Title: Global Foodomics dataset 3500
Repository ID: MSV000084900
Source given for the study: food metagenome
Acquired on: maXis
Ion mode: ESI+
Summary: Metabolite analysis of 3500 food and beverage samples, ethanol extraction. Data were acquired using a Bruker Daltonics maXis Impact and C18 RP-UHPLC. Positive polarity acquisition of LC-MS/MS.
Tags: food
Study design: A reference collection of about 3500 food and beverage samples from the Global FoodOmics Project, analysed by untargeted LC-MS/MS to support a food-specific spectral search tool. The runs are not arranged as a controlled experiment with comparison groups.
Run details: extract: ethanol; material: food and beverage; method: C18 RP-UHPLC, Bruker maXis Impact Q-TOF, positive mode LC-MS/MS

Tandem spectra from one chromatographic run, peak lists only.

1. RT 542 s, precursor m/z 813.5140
184.0731:9 335.2595:1 519.2929:11 520.2984:3 535.2894:5 536.2980:2 635.4647:1 759.4578:1 811.4917:1 813.5136:100

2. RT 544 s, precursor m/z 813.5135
184.0733:3 243.0823:1 317.2104:1 333.2449:1 335.2636:1 519.2927:11 520.2971:4 535.2883:10 536.2914:3 813.5132:100

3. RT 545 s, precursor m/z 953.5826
659.3599:2 660.3585:1 697.3408:3 698.3497:1 791.5255:1 792.5349:1 813.5155:2 814.5190:1 953.5818:100

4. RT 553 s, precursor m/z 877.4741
184.0761:1 270.9844:1 583.2564:8 584.2551:2 621.2332:7 811.5016:1 877.4727:100

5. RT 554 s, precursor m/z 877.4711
583.2514:10 584.2569:2 621.2310:7 811.4942:2 877.4721:100

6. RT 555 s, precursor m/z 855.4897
184.0747:6 353.2697:11 373.2383:8 579.2801:10 611.4650:100 612.4675:47 613.4655:11 837.4785:25 838.4877:24 839.4851:6

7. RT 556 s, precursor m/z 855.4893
283.0208:11 353.2640:9 373.2299:9 579.2787:12 611.4647:100 612.4679:61 613.4640:11 627.4633:9 837.4819:21 838.4759:18

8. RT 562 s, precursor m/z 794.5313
146.9789:5 184.0736:100 185.0750:4 611.4647:17 612.4688:7 735.4535:19 736.4636:9 780.5527:20 781.5512:4 794.5302:15

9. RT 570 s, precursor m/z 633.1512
575.2521:5 633.1511:100

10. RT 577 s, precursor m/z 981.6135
981.6139:100

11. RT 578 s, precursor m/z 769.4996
184.0726:100 195.0012:44 317.2073:5 575.5031:9 595.4641:6 754.5428:10 755.5323:6 767.4734:6 769.5038:9

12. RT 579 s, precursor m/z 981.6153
643.2906:24 644.2963:11 979.5867:7 981.6110:100

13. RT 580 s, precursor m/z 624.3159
460.2241:3 461.2329:3 533.2566:3 540.0060:3 561.2869:27 562.2897:12 593.2780:4 621.3075:100 622.0292:33 622.3109:52

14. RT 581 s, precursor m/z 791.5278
184.0735:19 198.9740:3 497.3098:5 498.3135:5 535.2854:11 609.4492:3 621.3074:11 622.3090:5 733.4613:3 791.5284:100

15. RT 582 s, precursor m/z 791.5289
146.9804:4 184.0718:33 497.3102:6 535.2833:5 791.5291:100

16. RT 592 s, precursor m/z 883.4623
184.0758:5 305.9802:55 306.9793:11 605.2379:18 606.2350:10 880.4743:23 881.4849:23 883.4595:100

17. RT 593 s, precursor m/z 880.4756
286.9972:13 305.9786:100 306.9795:25 605.2383:23 877.4757:14 878.4703:19 878.6370:18 880.4738:42

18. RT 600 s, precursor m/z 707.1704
357.0711:3 707.1696:100

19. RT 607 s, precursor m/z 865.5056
519.2933:9 520.2962:3 559.2862:4 797.5172:100 798.5200:57 799.5242:15 800.5219:3 819.4954:3 820.5027:3

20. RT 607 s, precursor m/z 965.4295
195.0879:16 519.2921:8 520.2911:4 797.5185:100 798.5211:59 799.5245:15

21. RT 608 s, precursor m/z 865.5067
519.2922:11 520.2878:3 559.2845:4 797.5172:100 798.5223:57 799.5287:12 800.5250:7 806.5626:3 819.4948:3 862.5517:2

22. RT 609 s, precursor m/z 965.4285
195.0886:7 519.2885:4 520.2916:5 797.5172:100 798.5225:46 799.5244:15

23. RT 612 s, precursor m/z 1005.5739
937.5869:100 938.5899:60 939.5931:16 940.5912:2

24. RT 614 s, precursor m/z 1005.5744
681.3456:4 682.3367:2 937.5864:100 938.5902:58 939.5966:18 940.6026:4 959.5684:2

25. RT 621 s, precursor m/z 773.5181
184.0726:31 195.0020:3 495.2933:6 496.3035:2 519.2898:13 520.2986:3 756.5605:2 770.5045:3 771.5228:3 773.5172:100

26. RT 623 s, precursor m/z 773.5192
184.0731:94 185.0785:4 195.0013:11 495.2961:12 519.2904:19 520.2955:5 770.5050:8 771.5204:8 772.0096:4 773.5167:100

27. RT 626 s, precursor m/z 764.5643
184.0732:8 185.0771:2 195.0035:5 317.8770:2 597.4883:2 764.5666:100

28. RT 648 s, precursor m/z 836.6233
353.2685:7 375.2476:11 579.2810:6 601.2690:7 613.4816:100 614.4868:28 615.4893:4 775.5228:7 836.6252:41

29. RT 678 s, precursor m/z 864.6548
317.8781:6 697.4850:3 727.6064:20 728.6007:8 729.6124:3 861.4785:10 862.4761:10 864.6547:100

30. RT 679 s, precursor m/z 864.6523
727.5967:16 728.6010:7 729.6108:2 861.4764:12 862.4847:6 864.6538:100

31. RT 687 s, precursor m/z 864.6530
727.5978:10 728.6079:8 861.4784:7 862.4759:7 864.6559:100

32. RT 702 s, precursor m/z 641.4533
233.0766:100 234.0784:16 235.0916:6 283.2659:7 295.8988:5 325.9417:6 639.5145:6 641.4536:85

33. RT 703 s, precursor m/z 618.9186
125.9873:23 211.0938:80 317.8695:23 413.9760:20 455.9854:25 475.9857:24 477.9890:35 540.0021:100 558.0154:50 615.5723:27

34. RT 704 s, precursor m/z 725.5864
317.2091:12 685.4373:100 686.4383:37 687.4461:8 725.5856:15

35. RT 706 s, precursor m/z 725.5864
317.2076:11 685.4368:100 686.4407:37 687.4454:8 725.5843:14

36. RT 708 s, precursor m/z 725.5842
158.9634:2 216.9223:2 226.9544:3 317.2091:100 318.2110:21 319.2122:3 685.4351:33 686.4369:13 687.4413:3 725.5841:99

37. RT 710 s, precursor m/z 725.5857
317.2091:94 318.2127:21 319.2153:4 685.4413:10 686.4394:3 725.5860:100

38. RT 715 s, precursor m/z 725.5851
317.2088:100 318.2122:22 319.2157:2 725.5858:100

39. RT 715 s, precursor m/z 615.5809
195.9710:2 615.5807:100

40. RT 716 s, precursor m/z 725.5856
317.2090:88 318.2131:19 725.5859:100

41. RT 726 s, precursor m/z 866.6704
559.5234:5 863.4953:7 866.6668:100

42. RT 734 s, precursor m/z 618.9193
295.8977:16 393.9699:30 415.9632:17 477.9915:52 540.0065:100 558.0151:40 615.5778:55 616.5847:46

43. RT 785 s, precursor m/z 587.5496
587.4372:3 587.5485:100

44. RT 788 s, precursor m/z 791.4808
184.0730:4 198.9747:55 200.9502:8 216.9247:9 216.9790:4 226.9476:10 509.2178:6 537.2567:6 611.4623:5 791.4794:100

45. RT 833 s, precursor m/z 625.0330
393.9703:2 475.9937:3 477.9882:4 540.0054:11 558.0164:4 622.0290:100 623.0312:18

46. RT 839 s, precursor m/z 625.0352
393.9713:3 475.9938:2 477.9886:5 540.0062:11 558.0162:4 622.0293:100 623.0320:18
